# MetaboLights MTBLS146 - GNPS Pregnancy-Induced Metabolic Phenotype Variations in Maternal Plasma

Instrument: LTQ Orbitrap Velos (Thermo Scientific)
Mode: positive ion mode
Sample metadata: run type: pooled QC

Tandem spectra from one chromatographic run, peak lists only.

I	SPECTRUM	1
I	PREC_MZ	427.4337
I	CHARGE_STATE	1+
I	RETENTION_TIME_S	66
412.9265  1, 395.7117  100, 381.2622  1, 339.6871  97, 271.1970  2
//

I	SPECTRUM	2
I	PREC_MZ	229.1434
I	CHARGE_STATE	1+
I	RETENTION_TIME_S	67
211.0917  100, 201.0477  3, 196.9995  4, 193.1013  11, 147.0717  37, 141.1019  5
129.0777  34, 111.0682  6, 88.1044  4, 83.1126  4
//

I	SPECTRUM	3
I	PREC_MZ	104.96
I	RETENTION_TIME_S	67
90.9873  5, 90.0215  3, 89.0533  5, 88.0815  4, 86.9883  100, 86.0835  22
77.0588  6, 75.0649  4, 73.0340  17, 58.0768  3
//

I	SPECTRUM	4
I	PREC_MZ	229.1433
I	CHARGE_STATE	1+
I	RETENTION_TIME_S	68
211.1490  100, 197.0595  4, 193.1121  12, 185.1430  2, 182.9628  2, 147.0807  39
141.1114  4, 129.0619  31, 111.0666  6, 88.1122  5
//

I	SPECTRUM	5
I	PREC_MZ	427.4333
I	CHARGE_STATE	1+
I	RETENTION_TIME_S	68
413.4677  10, 396.1794  26, 395.4757  89, 381.3084  1, 339.7413  100, 271.2394  1
//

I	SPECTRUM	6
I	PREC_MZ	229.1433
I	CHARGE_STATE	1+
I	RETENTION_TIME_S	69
211.7550  4, 211.1283  100, 197.0362  4, 193.1325  11, 183.0450  3, 147.0781  38
141.0657  4, 129.1040  30, 111.0915  6, 101.0874  3
//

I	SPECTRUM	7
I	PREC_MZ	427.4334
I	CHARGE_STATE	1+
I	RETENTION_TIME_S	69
414.1523  1, 413.4147  16, 396.0684  56, 395.4537  100, 381.2744  2, 357.4226  15
339.9810  80, 339.3534  71, 271.1544  3
//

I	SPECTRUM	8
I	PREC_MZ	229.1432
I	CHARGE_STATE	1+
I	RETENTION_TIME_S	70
211.1221  100, 201.0644  2, 197.0193  3, 193.1388  11, 185.1174  2, 182.9984  2
147.0709  40, 141.1831  4, 129.0763  31, 88.1060  5
//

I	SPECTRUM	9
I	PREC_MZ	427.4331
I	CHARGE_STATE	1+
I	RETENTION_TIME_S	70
413.4039  10, 395.7357  100, 394.8314  15, 381.4071  1, 339.7797  96, 338.8920  4
271.2088  1
//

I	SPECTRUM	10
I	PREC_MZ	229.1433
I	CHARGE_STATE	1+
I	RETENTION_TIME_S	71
211.1302  100, 201.0341  2, 196.9744  3, 193.1210  11, 183.0372  3, 147.0851  39
141.1111  5, 129.0808  32, 111.1070  6, 83.1014  4
//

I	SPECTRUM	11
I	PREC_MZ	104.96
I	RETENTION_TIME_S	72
91.0497  4, 90.0650  2, 89.0463  3, 88.0576  3, 87.0275  100, 86.0900  25
77.0375  8, 76.0168  3, 75.0005  5, 73.0402  16
//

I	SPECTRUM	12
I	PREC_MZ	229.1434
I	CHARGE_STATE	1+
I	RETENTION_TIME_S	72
211.0830  100, 197.0162  4, 193.1208  13, 147.0666  39, 141.0974  5, 129.0527  31
111.0765  6, 101.1099  3, 88.1031  4, 83.0824  4
//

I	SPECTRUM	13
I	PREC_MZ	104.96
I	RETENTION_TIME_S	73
91.0409  5, 89.9827  3, 89.0315  5, 88.0790  2, 86.9769  100, 86.0961  22
77.0039  5, 74.9867  3, 73.0416  15, 58.0811  2
//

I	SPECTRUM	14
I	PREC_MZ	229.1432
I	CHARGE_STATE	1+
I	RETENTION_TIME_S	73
211.1385  100, 197.0793  3, 193.1266  12, 183.0485  3, 147.0944  36, 141.1038  4
129.0891  31, 111.0952  6, 101.1066  3, 88.1081  4
//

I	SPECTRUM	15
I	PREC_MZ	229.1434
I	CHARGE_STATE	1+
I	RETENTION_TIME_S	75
211.1343  100, 196.9993  3, 193.1226  11, 185.0784  2, 183.0321  2, 147.0831  38
141.1581  4, 129.0669  30, 111.0987  6, 83.1133  4
//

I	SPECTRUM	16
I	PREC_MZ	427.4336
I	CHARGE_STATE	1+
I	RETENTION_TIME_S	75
413.4261  11, 396.1422  36, 339.7492  100, 271.2145  1
//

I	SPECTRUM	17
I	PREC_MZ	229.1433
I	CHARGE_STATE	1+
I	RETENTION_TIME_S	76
211.1479  100, 201.0533  2, 197.0530  2, 193.1147  12, 185.0806  2, 183.1241  2
147.0748  38, 141.1261  4, 129.0736  32, 111.1254  5
//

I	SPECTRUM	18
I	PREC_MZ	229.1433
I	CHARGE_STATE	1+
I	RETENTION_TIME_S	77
211.0962  100, 196.9901  3, 193.1044  12, 183.0876  2, 147.0609  38, 141.0869  4
129.0560  28, 111.0560  6, 88.1022  5, 83.0958  4
//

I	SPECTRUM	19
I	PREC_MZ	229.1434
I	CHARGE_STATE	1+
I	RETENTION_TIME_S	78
211.0979  100, 197.0372  4, 193.1046  11, 183.0379  2, 147.0462  35, 141.1091  4
129.0754  30, 111.0443  5, 88.1039  4, 83.1062  4
//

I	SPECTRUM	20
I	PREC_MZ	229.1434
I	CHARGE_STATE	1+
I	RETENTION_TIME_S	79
211.1112  100, 197.0200  3, 193.1313  13, 183.0140  2, 147.0967  40, 141.1374  4
129.0701  33, 111.1028  6, 101.1400  2, 83.1111  4
//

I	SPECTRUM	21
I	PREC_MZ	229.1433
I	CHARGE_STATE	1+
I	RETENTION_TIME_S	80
211.1445  100, 197.0894  3, 193.1329  12, 183.1268  2, 147.0998  39, 141.1177  4
129.0762  31, 111.0835  6, 88.0862  4, 83.1021  4
//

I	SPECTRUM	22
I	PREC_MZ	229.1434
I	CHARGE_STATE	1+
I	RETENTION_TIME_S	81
211.0957  100, 197.0213  3, 193.0940  11, 182.9821  3, 147.0747  41, 141.1210  4
129.0789  32, 111.0909  6, 88.1136  4, 83.1167  4
//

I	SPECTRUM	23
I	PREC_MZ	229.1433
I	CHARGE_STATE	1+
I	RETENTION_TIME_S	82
211.1199  100, 197.0216  4, 193.1013  11, 183.0294  2, 147.0676  35, 141.0940  4
129.0795  30, 111.0680  5, 88.1012  4, 83.0907  4
//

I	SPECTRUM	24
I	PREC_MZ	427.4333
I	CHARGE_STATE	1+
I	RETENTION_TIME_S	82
413.4723  10, 396.0042  60, 395.2719  53, 339.7397  100, 271.2383  1
//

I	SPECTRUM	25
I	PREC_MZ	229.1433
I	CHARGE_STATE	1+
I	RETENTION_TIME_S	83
211.8027  3, 211.1386  100, 197.1404  4, 193.1248  11, 147.0572  38, 141.1085  4
129.0783  32, 111.0882  6, 88.1012  4, 83.0988  4
//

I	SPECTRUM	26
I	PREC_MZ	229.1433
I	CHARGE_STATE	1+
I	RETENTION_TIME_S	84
211.1227  100, 196.9674  3, 193.1010  11, 147.0660  36, 141.1024  3, 129.0500  33
111.0525  6, 101.1378  2, 88.1203  4, 83.1018  4
//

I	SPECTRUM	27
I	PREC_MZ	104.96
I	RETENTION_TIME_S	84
91.0100  4, 90.0557  3, 88.0970  2, 86.9962  100, 86.0978  18, 85.0585  2
77.0655  4, 74.0522  3, 73.0591  16, 72.0448  2
//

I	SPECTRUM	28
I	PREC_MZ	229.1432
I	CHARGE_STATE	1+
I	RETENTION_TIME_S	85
211.1304  100, 201.0967  2, 197.0404  3, 193.1011  12, 183.0317  2, 147.0423  37
141.0542  4, 129.0743  31, 111.0530  6, 88.1054  4
//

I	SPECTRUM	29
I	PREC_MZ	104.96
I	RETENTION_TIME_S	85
90.9901  7, 90.0751  3, 89.0702  6, 88.0719  4, 87.0074  100, 86.1219  23
77.0587  8, 76.0731  4, 73.0583  19, 61.0471  2
//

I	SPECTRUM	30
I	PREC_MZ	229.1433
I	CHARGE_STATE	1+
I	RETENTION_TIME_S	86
211.1417  100, 197.0639  4, 193.0883  12, 182.9819  2, 147.0694  38, 141.0819  5
129.0496  32, 101.0963  3, 88.0976  5, 83.0882  4
//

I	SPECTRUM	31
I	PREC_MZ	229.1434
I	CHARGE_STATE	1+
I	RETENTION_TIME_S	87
211.1524  100, 197.0138  3, 193.1245  11, 185.0676  2, 183.0349  2, 147.0962  36
129.0921  32, 111.0750  5, 101.1302  3, 83.0922  4
//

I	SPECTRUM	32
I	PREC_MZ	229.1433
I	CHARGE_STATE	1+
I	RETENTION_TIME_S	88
211.7644  4, 211.1190  100, 197.0607  3, 193.1399  11, 185.0295  2, 182.9902  2
147.0914  37, 141.1483  4, 129.1022  33, 111.1306  6
//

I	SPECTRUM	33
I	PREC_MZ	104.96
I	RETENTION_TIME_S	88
91.0242  5, 90.0491  2, 87.9725  4, 87.0031  100, 86.0999  22, 85.0477  1
75.0359  3, 62.0707  3, 61.0727  3, 59.0675  2
//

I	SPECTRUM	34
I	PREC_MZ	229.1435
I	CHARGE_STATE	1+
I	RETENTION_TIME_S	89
211.0993  100, 196.9890  3, 193.1013  11, 185.0470  2, 147.0663  40, 141.0932  4
129.0667  30, 111.0581  6, 101.0896  3, 88.1200  5
//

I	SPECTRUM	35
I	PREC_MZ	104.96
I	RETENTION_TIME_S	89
90.9822  5, 90.0820  5, 89.0217  5, 86.9913  100, 86.0970  22, 77.0411  5
76.0657  4, 75.0646  3, 73.0963  12, 58.0290  3
//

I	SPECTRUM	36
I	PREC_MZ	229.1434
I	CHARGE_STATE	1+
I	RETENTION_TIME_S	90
211.1399  100, 197.0202  4, 193.1031  12, 185.0340  2, 183.1099  3, 147.0531  36
141.1036  5, 129.0894  29, 111.0841  6, 88.1104  5
//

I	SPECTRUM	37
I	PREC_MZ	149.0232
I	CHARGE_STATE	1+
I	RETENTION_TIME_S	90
133.0409  2, 131.9249  6, 131.0415  37, 122.0098  2, 121.0011  100, 119.0117  6
117.0326  13, 107.0760  7, 93.1050  4, 81.0642  1
//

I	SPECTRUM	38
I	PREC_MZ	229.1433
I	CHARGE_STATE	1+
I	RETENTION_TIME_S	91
211.1324  100, 201.1093  3, 197.0651  3, 193.1166  13, 185.0031  4, 183.0025  10
147.0753  37, 141.0833  3, 129.0754  33, 111.0945  6
//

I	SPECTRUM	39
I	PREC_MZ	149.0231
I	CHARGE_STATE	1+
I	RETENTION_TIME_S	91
133.0339  3, 132.0086  4, 131.0075  51, 121.0270  100, 118.9800  6, 117.0155  81
107.1008  9, 105.0895  4, 103.0544  5, 85.0601  3
//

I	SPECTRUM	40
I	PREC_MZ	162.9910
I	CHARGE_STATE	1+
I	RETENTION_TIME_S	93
145.1348  4, 135.0468  7, 134.0574  3, 133.0148  3, 131.9453  8, 130.9841  100
119.0222  11, 118.0588  2, 116.9991  18, 85.0003  3
//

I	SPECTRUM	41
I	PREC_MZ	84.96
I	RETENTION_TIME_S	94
72.1744  5, 67.1289  49, 57.0917  100
//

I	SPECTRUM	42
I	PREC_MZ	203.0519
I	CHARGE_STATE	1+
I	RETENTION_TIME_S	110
185.0898  17, 171.0749  4, 160.0986  2, 156.9520  3, 143.0296  85, 130.1341  2
129.1400  100, 113.1036  5, 83.0225  4, 81.0802  4
//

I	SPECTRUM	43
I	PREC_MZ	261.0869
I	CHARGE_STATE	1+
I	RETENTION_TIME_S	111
243.1369  9, 202.8955  5, 181.1868  4, 177.0756  5, 173.9969  31, 158.1346  4
157.1287  100, 155.1897  6, 153.1126  10, 131.1036  27
//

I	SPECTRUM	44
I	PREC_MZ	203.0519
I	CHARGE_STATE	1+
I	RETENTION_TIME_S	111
185.0363  17, 165.0919  4, 157.0710  5, 143.1197  100, 113.0607  2, 105.0643  1
//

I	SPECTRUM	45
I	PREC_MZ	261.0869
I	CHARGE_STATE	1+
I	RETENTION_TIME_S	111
243.0956  10, 202.9965  3, 181.1913  5, 177.1579  5, 174.0493  35, 157.1435  100
155.1692  4, 153.1453  12, 131.1452  29, 84.1130  3
//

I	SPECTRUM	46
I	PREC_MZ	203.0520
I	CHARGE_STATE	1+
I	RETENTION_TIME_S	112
185.0671  23, 165.0821  3, 143.0757  100, 113.0974  3
//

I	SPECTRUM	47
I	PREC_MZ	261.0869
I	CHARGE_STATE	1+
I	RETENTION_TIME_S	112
243.1479  13, 202.8945  4, 181.1318  8, 177.0791  6, 174.0010  35, 158.0878  7
157.1337  100, 155.0847  5, 153.0685  9, 131.0813  30
//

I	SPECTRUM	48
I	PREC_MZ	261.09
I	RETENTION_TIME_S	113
243.2092  12, 224.9865  6, 177.1233  7, 173.9984  36, 158.1728  7, 157.1635  100
155.1129  6, 153.1016  11, 131.0887  33, 80.9629  6
//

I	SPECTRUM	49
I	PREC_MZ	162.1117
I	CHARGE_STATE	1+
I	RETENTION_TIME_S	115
103.0297  100, 102.1211  29, 85.0487  7, 60.0725  96
//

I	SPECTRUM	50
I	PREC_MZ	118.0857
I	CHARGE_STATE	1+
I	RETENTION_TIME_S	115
101.1210  46, 86.1148  4, 84.9185  3, 75.0413  1, 74.0238  4, 58.0617  100
//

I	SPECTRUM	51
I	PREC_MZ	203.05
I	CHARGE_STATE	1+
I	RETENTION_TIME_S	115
188.0186  2, 186.1094  7, 185.1878  56, 172.1632  5, 143.0974  100, 106.0701  2
71.0855  2
//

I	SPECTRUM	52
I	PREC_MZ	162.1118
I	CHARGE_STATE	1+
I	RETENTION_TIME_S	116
103.0417  100, 102.1154  29, 85.0699  6, 60.0946  91
//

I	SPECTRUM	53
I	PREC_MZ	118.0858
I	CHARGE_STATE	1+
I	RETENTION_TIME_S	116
101.1306  100, 100.0507  25, 91.0796  5, 90.1086  9, 76.0202  45, 73.0755  18
//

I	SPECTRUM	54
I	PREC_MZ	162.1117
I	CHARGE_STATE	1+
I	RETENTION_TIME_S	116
103.0763  100, 102.1179  29, 85.0707  7
//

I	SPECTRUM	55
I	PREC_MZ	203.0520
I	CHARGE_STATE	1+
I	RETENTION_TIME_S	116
186.0092  27, 185.0397  22, 160.1606  19, 158.9672  4, 143.0836  100, 125.1366  2
117.0924  7, 113.1035  4, 105.1045  22, 88.0229  31
//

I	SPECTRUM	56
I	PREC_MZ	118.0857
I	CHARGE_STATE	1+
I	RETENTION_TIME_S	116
102.0927  13, 101.0240  100, 100.1080  11, 91.0919  5, 90.0826  8, 84.9890  6
76.0558  38, 58.0072  87
//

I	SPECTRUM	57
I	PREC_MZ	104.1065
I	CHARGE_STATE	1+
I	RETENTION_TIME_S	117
87.1170  11, 86.0827  13, 85.0836  21, 60.0812  100, 58.0369  21
//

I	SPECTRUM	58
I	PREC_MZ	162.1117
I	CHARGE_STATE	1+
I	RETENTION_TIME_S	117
103.0344  100, 102.0976  29, 85.0373  7, 60.0802  92
//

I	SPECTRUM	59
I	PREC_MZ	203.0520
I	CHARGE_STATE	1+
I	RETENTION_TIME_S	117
186.0304  31, 185.0472  24, 160.0282  29, 158.9524  2, 150.0433  3, 143.0257  100
117.0240  22, 105.0548  24, 88.0538  62, 75.9448  2
//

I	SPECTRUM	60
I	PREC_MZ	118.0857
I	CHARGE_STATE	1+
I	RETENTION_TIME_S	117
102.9958  1, 86.0748  7, 85.1127  3, 76.0739  36, 74.0412  2, 73.1012  18
72.0755  43, 70.0842  3, 58.0587  100
//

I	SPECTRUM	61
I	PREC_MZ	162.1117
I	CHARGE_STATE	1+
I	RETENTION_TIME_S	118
103.0480  100, 85.0166  7, 60.0526  89
//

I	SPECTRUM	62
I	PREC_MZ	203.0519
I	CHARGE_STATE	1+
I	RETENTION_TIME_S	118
185.9765  62, 185.1439  20, 175.1153  3, 160.0641  32, 143.0318  100, 116.9952  14
116.1534  7, 113.1215  5, 105.1005  12, 88.0903  36
//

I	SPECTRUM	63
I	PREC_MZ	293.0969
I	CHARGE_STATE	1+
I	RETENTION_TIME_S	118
248.2106  10, 203.1844  2, 161.0326  100, 149.8622  7, 148.9744  7, 147.9336  6
146.8515  5, 145.1630  2, 142.1544  4, 131.8560  5
//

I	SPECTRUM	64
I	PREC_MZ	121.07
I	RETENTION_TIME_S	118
104.9408  3, 103.0839  71, 84.9274  2, 75.1097  28, 61.0263  100
//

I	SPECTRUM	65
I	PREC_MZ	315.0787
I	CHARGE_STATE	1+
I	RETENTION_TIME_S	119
271.1395  7, 258.1476  9, 257.1364  100, 256.1455  8, 253.2031  6, 239.1001  17
211.1422  4, 182.0428  55, 138.0580  5, 137.1283  8
//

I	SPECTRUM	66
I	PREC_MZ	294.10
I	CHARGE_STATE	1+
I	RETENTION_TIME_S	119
248.1255  11, 247.1403  7, 161.0425  68, 160.0585  100, 133.0863  8, 132.0808  19
//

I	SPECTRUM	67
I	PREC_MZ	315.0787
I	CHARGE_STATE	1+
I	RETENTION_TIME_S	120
271.1932  8, 258.1370  6, 257.1434  100, 256.1341  7, 253.1394  5, 239.0981  17
211.0708  6, 182.0275  59, 138.0819  5, 137.1543  8
//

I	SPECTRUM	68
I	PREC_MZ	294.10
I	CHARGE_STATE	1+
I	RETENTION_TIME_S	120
248.1575  10, 247.1718  8, 161.0591  61, 160.0741  100, 133.1043  9, 132.1314  17
//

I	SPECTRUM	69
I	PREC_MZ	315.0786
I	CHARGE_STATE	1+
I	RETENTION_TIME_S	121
271.2711  7, 258.1328  5, 257.1506  100, 256.1613  6, 253.1818  6, 239.1173  17
211.0917  5, 182.0509  56, 138.0981  6, 137.1159  7
//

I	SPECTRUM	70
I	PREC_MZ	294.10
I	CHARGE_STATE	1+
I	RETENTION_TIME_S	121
248.1505  15, 247.1332  5, 161.0846  98, 160.0649  100, 133.0913  12, 132.0970  19
//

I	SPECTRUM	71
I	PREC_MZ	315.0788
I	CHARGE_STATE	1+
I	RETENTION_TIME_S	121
271.1883  7, 257.2053  100, 256.1773  7, 253.1262  6, 239.1215  17, 225.1678  4
211.1155  5, 182.0824  56, 138.0944  6, 137.1288  6
//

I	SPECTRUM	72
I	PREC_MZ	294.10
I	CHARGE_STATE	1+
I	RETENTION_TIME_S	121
248.1314  14, 247.1561  8, 161.1096  81, 160.1159  100, 133.1043  11, 132.1110  18
//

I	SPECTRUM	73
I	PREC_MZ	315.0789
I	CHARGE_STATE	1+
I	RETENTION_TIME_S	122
271.1687  8, 258.1285  4, 257.1383  100, 256.1367  6, 253.1556  6, 239.1037  19
211.1346  5, 182.0566  62, 138.0671  6, 137.1232  7
//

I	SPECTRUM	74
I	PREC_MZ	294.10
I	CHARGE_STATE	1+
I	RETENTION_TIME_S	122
248.1291  14, 247.1228  6, 161.0397  83, 160.0591  100, 133.0970  10, 132.0854  18
//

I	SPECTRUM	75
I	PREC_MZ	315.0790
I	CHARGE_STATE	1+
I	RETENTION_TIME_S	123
271.2150  6, 258.1387  6, 257.1631  100, 256.2047  6, 253.1540  5, 239.1190  16
211.1563  4, 182.0907  56, 138.0898  5, 137.1437  6
//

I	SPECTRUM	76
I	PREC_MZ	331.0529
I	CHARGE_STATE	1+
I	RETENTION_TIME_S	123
313.3815  4, 287.7294  3, 287.0829  100, 273.2299  2, 271.0783  3, 269.0917  28
251.1764  3, 243.1637  2, 225.0503  11, 207.1437  2
//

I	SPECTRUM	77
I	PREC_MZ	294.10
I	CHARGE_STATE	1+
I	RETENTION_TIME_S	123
248.1592  13, 247.1390  7, 161.0434  75, 160.0638  100, 133.0718  9, 132.0744  17
//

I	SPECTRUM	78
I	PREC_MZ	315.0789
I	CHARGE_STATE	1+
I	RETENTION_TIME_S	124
271.1702  6, 258.1349  6, 257.0929  100, 256.1274  7, 253.1255  6, 239.1007  15
211.0621  4, 182.0341  54, 138.0496  5, 137.1099  6
//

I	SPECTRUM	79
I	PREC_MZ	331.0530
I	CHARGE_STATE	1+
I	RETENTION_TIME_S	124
313.2782  2, 287.1244  100, 285.1411  1, 273.1389  1, 271.0784  5, 269.1230  27
251.2141  1, 243.1227  1, 225.0314  11, 207.1307  2
//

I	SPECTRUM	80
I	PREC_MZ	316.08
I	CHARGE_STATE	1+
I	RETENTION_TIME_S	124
271.1321  11, 258.1269  11, 256.2539  13, 253.1400  11, 239.1229  34, 211.1041  10
182.0808  100, 154.0656  7, 138.1332  11, 137.1613  12
//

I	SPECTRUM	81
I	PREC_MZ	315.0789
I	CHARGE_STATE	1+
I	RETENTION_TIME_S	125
271.1388  9, 258.1233  5, 257.1134  100, 256.1197  7, 253.1309  6, 239.0767  15
211.0528  5, 182.0415  56, 138.0585  6, 137.0911  6
//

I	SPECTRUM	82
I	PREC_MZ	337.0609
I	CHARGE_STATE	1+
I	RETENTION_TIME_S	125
293.1417  13, 291.0991  14, 279.1171  65, 247.1205  96, 233.0792  19, 221.1017  13
217.0716  66, 204.0141  74, 203.0836  100, 175.0786  23
//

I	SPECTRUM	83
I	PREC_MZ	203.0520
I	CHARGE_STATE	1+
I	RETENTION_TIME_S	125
186.0936  50, 185.0390  100, 175.1283  29, 172.0873  96, 160.0455  25, 158.1412  53
157.1492  23, 143.0325  94, 116.1023  52, 88.0751  31
//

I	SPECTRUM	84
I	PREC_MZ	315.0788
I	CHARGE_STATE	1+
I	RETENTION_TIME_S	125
271.1379  7, 258.1190  6, 257.1443  100, 256.1124  7, 253.1331  6, 239.0925  17
211.0685  6, 182.0295  52, 138.0576  5, 137.1215  6
//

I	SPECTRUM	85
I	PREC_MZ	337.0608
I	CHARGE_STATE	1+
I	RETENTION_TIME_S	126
293.1860  12, 291.1328  14, 279.1346  64, 247.0998  93, 233.0996  21, 221.1134  11
217.0934  66, 204.0271  68, 203.1101  100, 175.0816  23
//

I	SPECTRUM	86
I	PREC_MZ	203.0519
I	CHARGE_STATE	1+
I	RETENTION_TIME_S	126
185.1084  66, 175.0286  60, 172.1648  66, 160.0003  45, 158.1127  68, 157.1327  28
143.0029  100, 133.0982  36, 100.1270  35, 88.1193  26
//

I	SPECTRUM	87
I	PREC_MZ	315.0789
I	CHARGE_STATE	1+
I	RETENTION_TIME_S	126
271.1241  7, 258.1112  4, 257.1042  100, 256.1292  7, 253.1005  5, 239.1055  16
211.0877  5, 182.0424  53, 138.0611  5, 137.1064  6
//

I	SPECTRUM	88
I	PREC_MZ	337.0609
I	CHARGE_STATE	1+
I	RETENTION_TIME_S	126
293.1993  14, 291.0949  15, 279.1326  66, 247.1208  94, 233.1098  19, 221.0912  12
217.0689  65, 204.0388  68, 203.0992  100, 175.0640  23
//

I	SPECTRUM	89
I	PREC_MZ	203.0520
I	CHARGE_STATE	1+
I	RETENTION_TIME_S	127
186.0197  20, 185.1787  91, 175.1026  32, 172.1393  67, 171.1071  14, 160.0941  32
159.2021  29, 158.0817  71, 143.0294  100, 133.1595  33
//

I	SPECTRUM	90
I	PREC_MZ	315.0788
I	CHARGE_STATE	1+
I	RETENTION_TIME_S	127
271.1390  6, 258.1490  4, 257.1171  100, 256.1679  7, 253.1479  7, 239.1264  17
211.1601  5, 182.0639  56, 138.0733  5, 137.1388  7
//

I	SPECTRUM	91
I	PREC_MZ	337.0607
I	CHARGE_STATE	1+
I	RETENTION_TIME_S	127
293.1342  13, 291.1282  15, 279.1306  69, 247.1281  96, 233.1124  21, 221.1165  13
217.1152  64, 204.0363  72, 203.0970  100, 175.0962  26
//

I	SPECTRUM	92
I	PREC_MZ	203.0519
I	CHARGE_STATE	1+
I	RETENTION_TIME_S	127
186.0162  21, 185.1140  72, 175.0909  30, 172.2036  83, 160.0628  39, 158.0989  36
157.1760  12, 143.1364  100, 116.1476  30, 88.0643  56
//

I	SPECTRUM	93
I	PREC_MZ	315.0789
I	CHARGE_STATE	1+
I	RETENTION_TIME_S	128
271.1558  7, 258.1360  6, 257.1662  100, 256.1551  8, 253.1512  8, 239.1479  18
211.0919  5, 182.0508  57, 138.1034  6, 137.1457  7
//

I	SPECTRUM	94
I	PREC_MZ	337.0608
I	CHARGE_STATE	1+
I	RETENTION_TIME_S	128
293.1580  12, 291.1131  14, 279.1208  70, 247.1007  95, 233.0890  21, 221.0636  13
217.0799  65, 204.0048  73, 203.0547  100, 175.0511  24
//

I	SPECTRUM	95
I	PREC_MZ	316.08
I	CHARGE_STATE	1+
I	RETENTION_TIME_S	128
271.2045  37, 258.1978  26, 253.2436  33, 239.1945  100, 225.2039  17, 211.1684  32
195.1641  19, 183.1126  17, 156.1747  16, 154.1424  24
//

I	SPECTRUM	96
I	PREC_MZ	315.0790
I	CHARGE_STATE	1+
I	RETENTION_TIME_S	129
271.1471  6, 258.1580  5, 257.1452  100, 256.1329  7, 253.1342  7, 239.1126  16
211.1085  5, 182.0784  59, 138.0780  5, 137.1434  6
//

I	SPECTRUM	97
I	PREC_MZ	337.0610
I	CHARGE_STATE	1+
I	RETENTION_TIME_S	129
293.1221  14, 291.0935  14, 279.1179  66, 247.0891  95, 233.0633  21, 221.0380  12
217.0559  67, 203.9978  71, 203.0708  100, 175.0526  24
//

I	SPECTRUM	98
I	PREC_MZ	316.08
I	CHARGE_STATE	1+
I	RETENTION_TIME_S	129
271.1483  33, 258.1534  25, 256.2313  37, 253.2098  34, 239.1607  100, 225.1692  16
211.1430  32, 195.0985  18, 154.1224  23, 138.1705  32
//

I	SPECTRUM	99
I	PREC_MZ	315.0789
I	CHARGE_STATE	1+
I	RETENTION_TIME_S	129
271.1305  8, 257.1270  100, 256.1296  7, 253.1377  7, 239.0820  18, 211.0560  6
182.0519  57, 154.0941  4, 138.0520  7, 137.1083  7
//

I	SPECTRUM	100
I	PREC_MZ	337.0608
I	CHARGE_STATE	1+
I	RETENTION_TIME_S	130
293.1476  12, 291.1202  15, 279.1318  62, 247.0821  88, 233.0651  19, 221.0659  13
217.0729  63, 204.0072  67, 203.0804  100, 175.0579  21
//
